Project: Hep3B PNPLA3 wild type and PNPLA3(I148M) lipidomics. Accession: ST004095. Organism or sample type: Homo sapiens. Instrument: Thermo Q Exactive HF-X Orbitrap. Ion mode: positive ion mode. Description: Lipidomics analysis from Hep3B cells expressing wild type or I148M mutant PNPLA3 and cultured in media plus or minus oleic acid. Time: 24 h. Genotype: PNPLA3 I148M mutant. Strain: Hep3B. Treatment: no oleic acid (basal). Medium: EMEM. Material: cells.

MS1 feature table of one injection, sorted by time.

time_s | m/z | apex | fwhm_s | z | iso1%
712 | 1592.1597 | 2.3e6 | 11 | 1 | 73
712 | 1572.1187 | 1.3e6 | 9 | - | -
712 | 1535.1083 | 1.2e6 | 6 | - | -
712 | 1598.1271 | 9.1e5 | 10 | - | -
712 | 1530.1466 | 6.6e6 | 12 | 1 | 102
712 | 830.5659 | 3.1e6 | 17 | 1 | 60
712 | 746.9401 | 8.2e5 | 8 | - | -
713 | 784.6502 | 5.2e6 | 6 | - | -
713 | 752.5682 | 2.8e6 | 13 | - | -
713 | 818.6049 | 1.7e6 | 9 | - | -
713 | 743.6035 | 1.4e6 | 12 | - | -
713 | 1528.1232 | 1.2e6 | 17 | - | -
713 | 710.5583 | 1.1e6 | 6 | - | -
713 | 801.9069 | 8.7e5 | 7 | - | -
714 | 848.6163 | 1.7e6 | 15 | - | -
714 | 214.4944 | 1.4e6 | 12 | - | -
714 | 570.5469 | 1.3e6 | 11 | - | -
714 | 1618.1755 | 1.2e6 | 11 | - | -
715 | 1553.1311 | 1.9e6 | 17 | 1 | 120
715 | 852.5717 | 1.3e6 | 17 | - | -
716 | 367.3203 | 9.7e5 | 11 | - | -
716 | 591.5338 | 8.7e5 | 6 | - | -
717 | 339.2889 | 3.7e6 | 11 | - | -
717 | 341.3046 | 3.5e6 | 12 | 1 | 23
717 | 1556.1631 | 3.5e6 | 13 | 1 | 104
717 | 740.6440 | 2.7e6 | 12 | - | -
717 | 1519.1462 | 2.3e6 | 13 | 1 | 94
717 | 1488.1002 | 1.5e6 | 10 | 1 | 88
717 | 684.2023 | 1.2e6 | 24 | - | -
717 | 803.8968 | 9.5e5 | 14 | - | -
717 | 817.3867 | 9.0e5 | 11 | - | -
717 | 1582.1702 | 8.1e5 | 15 | - | -
718 | 767.5756 | 4.2e6 | 16 | - | -
718 | 1550.1155 | 3.3e6 | 10 | 1 | 110
718 | 794.5928 | 2.9e6 | 10 | - | -
718 | 1577.1348 | 2.1e6 | 10 | - | -
718 | 777.5641 | 1.7e6 | 9 | - | -
718 | 1540.1236 | 1.7e6 | 15 | - | -
718 | 820.6085 | 1.7e6 | 4 | - | -
718 | 778.9003 | 9.7e5 | 7 | - | -
718 | 302.7932 | 7.3e5 | 16 | - | -
719 | 1574.1149 | 1.5e6 | 8 | - | -
719 | 1508.0694 | 1.5e6 | 6 | 1 | 119
719 | 651.5344 | 7.5e5 | 11 | - | -
719 | 819.6085 | 7.0e5 | 16 | - | -
719 | 705.5848 | 6.7e5 | 16 | - | -
719 | 1512.0976 | 4.5e6 | 7 | 1 | 75
719 | 601.5184 | 3.7e6 | 9 | 1 | 44
719 | 772.5023 | 1.3e6 | 13 | - | -
719 | 1470.0540 | 1.2e6 | 4 | - | -
719 | 760.3725 | 1.2e6 | 5 | - | -
719 | 1524.0983 | 9.1e5 | 9 | 1 | 90
720 | 889.5792 | 7.0e6 | 7 | 1 | 52
720 | 1532.0655 | 3.9e6 | 5 | 1 | 117
720 | 1576.1278 | 2.3e6 | 10 | - | -
720 | 563.5033 | 2.1e6 | 9 | 1 | 38
720 | 1541.1305 | 1.6e6 | 10 | - | -
720 | 1655.1068 | 1.5e6 | 4 | 1 | 86
720 | 527.4345 | 8.6e5 | 15 | - | -
720 | 1559.0827 | 6.9e5 | 4 | - | -
721 | 818.5672 | 4.4e6 | 17 | 1 | 64
721 | 653.5499 | 2.8e6 | 6 | 1 | 49
721 | 1578.1407 | 1.7e6 | 11 | 1 | 53
721 | 911.5615 | 1.6e6 | 5 | - | -
721 | 1521.1533 | 1.5e6 | 17 | - | -
721 | 913.5781 | 1.3e6 | 4 | - | -
721 | 810.6887 | 1.2e6 | 9 | - | -
721 | 1497.0741 | 7.5e5 | 6 | - | -
722 | 930.6053 | 3.9e6 | 7 | 1 | 58
722 | 1538.1101 | 2.0e6 | 16 | 1 | 95
722 | 1575.1205 | 9.8e5 | 8 | - | -
722 | 796.6283 | 6.7e5 | 5 | - | -
722 | 674.5105 | 4.9e5 | 4 | - | -
723 | 762.5637 | 1.1e6 | 10 | 1 | 70
723 | 693.5613 | 1.0e6 | 19 | - | -
723 | 1560.0975 | 9.5e5 | 7 | 1 | 84
723 | 246.1011 | 7.4e5 | 34 | - | -
723 | 1563.1141 | 7.3e5 | 10 | - | -
724 | 627.5339 | 3.8e6 | 12 | 1 | 62
724 | 1498.0819 | 1.3e6 | 10 | 1 | 65
724 | 1565.1272 | 9.9e5 | 10 | - | -
724 | 791.5378 | 9.7e5 | 8 | - | -
724 | 1472.0661 | 6.8e5 | 5 | - | -
725 | 777.6024 | 6.0e5 | 15 | - | -
725 | 1580.1598 | 7.9e5 | 10 | - | -
725 | 731.5036 | 6.3e5 | 8 | - | -
726 | 792.5897 | 5.6e6 | 21 | 1 | 53
726 | 589.5188 | 2.8e6 | 10 | 1 | 52
726 | 692.5584 | 2.5e6 | 18 | - | -
726 | 823.5428 | 9.5e5 | 17 | - | -
726 | 583.5090 | 8.0e5 | 6 | - | -
726 | 790.6055 | 6.4e5 | 6 | - | -
727 | 850.5590 | 1.0e6 | 9 | 1 | 75
727 | 752.5180 | 9.0e5 | 4 | - | -
727 | 853.5778 | 9.0e5 | 9 | - | -
728 | 1522.0854 | 1.1e6 | 10 | 1 | 71
728 | 1344.0782 | 7.9e5 | 9 | - | -
728 | 825.6093 | 7.3e5 | 15 | - | -
728 | 1548.1051 | 6.5e5 | 14 | - | -
729 | 716.5577 | 4.8e6 | 24 | 1 | 43
